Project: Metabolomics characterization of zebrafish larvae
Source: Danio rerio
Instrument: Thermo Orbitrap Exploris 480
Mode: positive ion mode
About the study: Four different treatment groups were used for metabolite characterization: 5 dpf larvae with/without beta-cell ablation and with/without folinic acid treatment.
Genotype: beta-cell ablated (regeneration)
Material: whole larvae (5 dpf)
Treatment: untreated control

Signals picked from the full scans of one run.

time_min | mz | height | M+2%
1.20 | 632.474 | 9.8e4 | -
1.20 | 530.379 | 9.6e4 | -
1.20 | 574.432 | 9.5e4 | -
1.20 | 836.613 | 9.4e4 | -
1.20 | 230.140 | 9.3e4 | -
1.20 | 274.238 | 9.2e4 | -
1.20 | 494.350 | 9.2e4 | -
1.20 | 820.585 | 8.8e4 | -
1.20 | 178.123 | 8.6e4 | -
1.20 | 354.285 | 8.5e4 | -
1.20 | 809.582 | 8.1e4 | -
1.28 | 74.096 | 3.5e5 | -
1.28 | 158.096 | 2.4e5 | -
1.31 | 199.180 | 2.8e5 | -
1.36 | 85.076 | 8.0e5 | -
1.36 | 124.087 | 2.9e5 | -
1.36 | 98.071 | 2.5e5 | -
1.42 | 85.076 | 4.2e5 | -
1.42 | 186.058 | 8.3e4 | -
1.44 | 89.107 | 1.2e5 | -
1.53 | 101.071 | 2.4e5 | -
1.53 | 103.087 | 1.1e5 | -
1.56 | 114.066 | 4.6e5 | -
1.62 | 810.598 | 9.6e4 | -
1.67 | 85.076 | 6.6e5 | -
1.67 | 124.087 | 5.4e5 | -
1.67 | 98.071 | 5.1e5 | -
1.69 | 114.066 | 5.4e5 | -
1.69 | 112.051 | 3.4e5 | -
1.69 | 176.139 | 1.0e5 | -
1.69 | 116.071 | 9.4e4 | -
1.69 | 244.093 | 8.4e4 | -
1.69 | 228.098 | 8.2e4 | -
1.76 | 242.981 | 2.7e5 | -
1.77 | 302.128 | 1.0e5 | -
1.78 | 238.026 | 3.2e5 | -
1.78 | 448.107 | 2.8e5 | -
1.78 | 878.180 | 2.4e5 | 25
1.78 | 220.999 | 1.6e5 | -
1.78 | 332.331 | 1.6e5 | -
